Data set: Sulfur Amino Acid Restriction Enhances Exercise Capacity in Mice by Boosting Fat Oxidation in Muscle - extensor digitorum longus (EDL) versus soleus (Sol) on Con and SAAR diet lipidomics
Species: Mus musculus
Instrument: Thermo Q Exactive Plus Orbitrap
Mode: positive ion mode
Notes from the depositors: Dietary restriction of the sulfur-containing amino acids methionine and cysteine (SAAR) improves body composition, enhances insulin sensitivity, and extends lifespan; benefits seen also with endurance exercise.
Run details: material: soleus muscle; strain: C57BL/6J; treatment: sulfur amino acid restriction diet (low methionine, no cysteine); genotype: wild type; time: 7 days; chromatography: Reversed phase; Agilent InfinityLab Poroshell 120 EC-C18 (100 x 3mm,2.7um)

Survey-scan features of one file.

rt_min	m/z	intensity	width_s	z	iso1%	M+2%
8.99	313.215	1.3e6	14	1	19	-
8.99	584.473	1.1e6	14	1	33	-
8.99	251.179	5.7e5	13	-	-	-
8.99	696.444	5.7e5	9	1	34	-
8.99	265.195	5.5e5	10	-	-	-
8.99	311.200	5.0e5	10	-	-	-
8.99	447.344	3.3e5	21	-	-	-
9.02	394.352	1.3e6	13	-	-	-
9.02	337.309	6.2e5	30	1	22	-
9.02	470.420	4.0e5	90	-	-	-
9.02	285.242	3.6e5	28	-	-	-
9.02	399.307	3.5e5	17	-	-	-
9.04	442.388	2.1e6	13	1	26	-
9.04	704.436	1.4e6	9	1	41	-
9.04	251.046	1.2e6	9	1	14	-
9.04	690.457	1.1e6	11	1	37	-
9.04	259.169	7.6e5	13	-	-	-
9.04	377.325	6.7e5	13	-	-	-
9.04	338.268	6.1e5	10	-	-	-
9.04	298.274	4.8e5	9	-	-	-
9.04	512.467	4.4e5	31	-	-	-
9.04	438.394	4.2e5	17	-	-	-
9.04	709.391	4.1e5	9	-	-	-
9.06	608.392	3.0e6	16	1	32	6
9.06	421.367	1.8e6	24	-	-	-
9.06	297.278	7.3e5	53	-	-	-
9.06	315.232	6.6e5	25	1	24	-
9.06	508.472	6.2e5	25	1	37	-
9.06	524.467	5.0e5	37	1	41	-
9.09	540.447	1.3e6	16	1	32	-
9.09	357.278	1.2e6	20	1	24	-
9.09	464.313	1.2e6	10	1	24	-
9.09	255.231	5.8e5	13	-	-	-
9.09	494.456	3.7e5	24	-	-	-
9.09	582.340	3.6e5	10	-	-	-
9.09	582.509	3.2e5	162	-	-	-
9.11	277.213	1.4e6	8	-	-	-
9.11	654.397	5.5e5	11	1	40	-
9.11	604.360	4.8e5	11	1	36	-
9.14	512.430	6.5e5	78	1	26	-
9.14	341.208	4.6e5	10	-	-	-
9.14	418.331	4.5e5	10	-	-	-
9.14	554.477	4.3e5	118	-	-	-
9.14	348.289	4.1e5	14	-	-	-
9.14	822.499	4.1e5	10	1	49	-
9.14	622.407	3.7e5	14	1	36	-
9.14	390.336	3.4e5	27	-	-	-
9.16	325.213	1.4e6	14	1	23	-
9.16	333.315	8.3e5	14	1	20	-
9.16	402.336	8.0e5	14	1	31	-
9.16	337.346	4.2e5	11	-	-	-
9.16	324.232	4.1e5	8	-	-	-
9.18	362.185	2.7e6	10	1	22	-
9.18	263.236	2.6e6	31	1	20	-
9.18	644.391	4.3e5	11	-	-	-
9.18	450.430	3.7e5	10	-	-	-
9.21	566.345	2.8e6	15	1	28	5
9.21	420.331	2.3e6	10	1	20	-
9.21	804.488	7.3e5	10	1	56	-
9.21	425.286	6.7e5	10	-	-	-
9.21	427.389	4.6e5	8	-	-	-
9.21	562.326	4.3e5	7	-	-	-
9.21	694.428	4.2e5	10	-	-	-
9.21	282.279	3.4e5	10	-	-	-
9.23	496.420	1.6e6	14	1	27	-
9.23	468.441	8.2e5	24	-	-	-
9.25	315.174	1.6e6	10	1	25	-
9.25	363.206	8.0e5	11	-	-	-
9.25	389.268	6.7e5	10	-	-	-
9.25	422.370	5.0e5	24	-	-	-
9.25	769.546	3.5e5	8	2	99	-
9.25	253.158	3.5e5	8	-	-	-
9.25	413.208	3.4e5	10	-	-	-
9.25	480.404	3.3e5	10	-	-	-
9.25	920.687	3.2e5	8	1	51	-
9.28	259.241	1.8e6	14	1	20	-
9.28	269.247	1.7e6	10	1	20	-
9.28	697.644	1.0e6	10	1	42	-
9.28	650.402	1.0e6	13	1	37	-
9.28	660.422	8.0e5	10	1	35	-
9.28	634.407	6.0e5	11	1	36	-
9.28	399.394	5.0e5	11	-	-	-
9.28	626.483	3.5e5	8	-	-	-
9.28	580.360	3.5e5	15	-	-	-
9.30	375.322	3.2e6	10	1	22	-
9.30	452.445	1.6e6	10	1	33	-
9.30	370.367	1.6e6	10	1	22	-
9.30	398.398	1.0e6	8	1	24	-
9.30	379.283	4.8e5	10	-	-	-
9.30	403.284	4.6e5	13	-	-	-
9.30	740.551	4.4e5	18	1	48	-
9.30	426.430	4.0e5	10	-	-	-
9.30	345.205	3.5e5	7	-	-	-
9.32	300.289	9.9e5	10	-	-	-
9.32	253.195	7.1e5	24	-	-	-
9.32	674.438	5.8e5	11	-	-	-
9.32	652.418	4.5e5	14	1	36	-
9.32	747.533	4.5e5	10	2	95	-
9.32	712.454	4.4e5	11	1	46	-
9.32	790.509	4.1e5	11	1	53	-
9.32	304.263	4.1e5	10	-	-	-
9.32	876.660	3.9e5	10	-	-	-
9.32	311.200	3.5e5	8	-	-	-
9.35	739.595	2.0e6	17	1	47	11
9.35	267.268	1.2e6	62	-	-	-
9.35	295.263	1.1e6	38	1	20	-
9.35	365.341	9.1e5	17	1	25	-
9.35	347.294	5.9e5	119	-	-	-
9.35	321.182	4.0e5	10	-	-	-
9.35	642.514	3.5e5	10	-	-	-
9.37	405.333	2.1e6	10	1	21	-
9.37	452.394	2.0e6	13	-	-	-
9.37	550.386	8.8e5	10	1	31	38
9.37	504.306	5.6e5	10	-	-	-
9.37	277.252	5.3e5	60	-	-	-
9.37	425.398	5.0e5	11	-	-	-
9.37	347.330	4.9e5	11	-	-	-
9.37	725.520	4.5e5	10	2	95	-
9.37	816.718	4.1e5	10	1	65	-
9.39	510.488	2.5e6	11	1	34	-
9.39	440.409	2.0e6	13	1	28	-
9.39	496.472	1.3e6	13	1	40	-
9.39	522.488	1.0e6	13	1	35	-
9.39	445.365	8.0e5	15	-	-	-
9.39	696.525	6.0e5	21	1	43	-
9.39	405.372	5.8e5	14	-	-	-
9.39	257.189	5.1e5	17	-	-	-
9.39	582.457	4.3e5	8	-	-	-
9.39	832.635	4.2e5	11	1	46	-
9.39	311.255	3.5e5	10	-	-	-
9.42	341.304	1.8e6	10	-	-	-
9.42	253.252	1.5e6	10	1	18	-
9.42	524.503	9.1e5	13	1	35	-
9.42	277.213	8.9e5	8	-	-	-
9.42	703.507	5.6e5	11	2	83	-
9.44	720.467	1.9e6	10	1	47	-
9.44	465.274	1.4e6	10	1	28	-
9.44	608.355	1.1e6	13	1	33	-
9.44	524.467	5.5e5	21	1	36	-
9.44	518.368	4.2e5	11	-	-	-
9.44	725.424	4.1e5	10	-	-	-
9.44	351.362	3.6e5	10	-	-	-
9.44	471.274	3.5e5	8	-	-	-
9.44	888.523	3.4e5	66	-	-	-
9.44	618.376	3.2e5	11	-	-	-
9.46	435.383	4.9e5	17	-	-	-
9.46	598.488	4.4e5	8	-	-	-
9.46	552.498	4.2e5	18	1	36	-
9.46	495.440	4.1e5	14	-	-	-
9.46	592.360	3.6e5	13	-	-	-
9.49	283.205	3.0e6	11	1	23	-
9.49	652.499	7.6e5	20	1	35	-
9.49	681.494	5.5e5	10	2	78	-
9.49	437.398	5.1e5	29	-	-	-
9.49	632.392	4.0e5	8	-	-	-
9.49	488.269	3.4e5	10	-	-	-
9.49	610.371	3.3e5	8	-	-	-
9.51	654.332	2.0e6	8	1	35	-
9.51	637.305	1.9e6	8	1	32	-
9.51	595.375	1.3e6	8	1	42	-
9.51	315.252	1.3e6	8	1	20	-
9.51	307.203	1.2e6	11	1	22	-
9.51	347.258	1.2e6	11	1	22	-
9.51	475.376	8.8e5	11	1	27	-
9.51	325.156	6.7e5	8	-	-	-
9.51	930.570	5.8e5	52	1	53	-
9.51	331.164	5.2e5	10	-	-	-
9.51	337.234	5.2e5	8	-	-	-
9.51	788.608	5.0e5	10	-	-	-
9.51	453.395	4.5e5	24	-	-	-
9.51	386.305	3.8e5	8	-	-	-
9.51	594.376	3.7e5	10	-	-	-
9.51	542.477	3.7e5	46	-	-	-
9.51	323.240	3.4e5	17	-	-	-
9.53	870.548	1.4e6	41	1	52	16
9.53	679.417	1.3e6	8	1	39	-
9.53	408.368	1.3e6	13	-	-	-
9.53	413.323	8.6e5	8	-	-	-
9.53	806.504	8.4e5	13	1	49	-
9.53	391.341	7.5e5	10	-	-	-
9.53	278.245	7.3e5	7	-	-	-
9.53	336.326	6.8e5	10	-	-	-
9.53	659.481	6.4e5	10	2	61	-
9.53	852.537	6.3e5	32	1	49	-
9.53	269.190	6.0e5	17	-	-	-
9.53	493.425	4.4e5	20	-	-	-
9.53	267.151	4.3e5	11	-	-	-
9.53	538.431	4.1e5	8	-	-	-
9.53	621.391	3.9e5	6	-	-	-
9.53	659.287	3.9e5	8	-	-	-
9.56	267.210	2.7e6	11	1	22	-
9.56	376.318	1.0e6	8	-	-	-
9.56	892.530	7.0e5	8	1	47	-
9.56	354.336	6.7e5	13	-	-	-
9.56	645.388	6.5e5	8	1	43	-
9.56	349.271	6.4e5	11	-	-	-
9.56	295.205	5.5e5	8	-	-	-
9.56	483.271	5.2e5	31	-	-	-
9.56	345.180	5.0e5	13	-	-	-
9.56	423.214	4.9e5	31	-	-	-
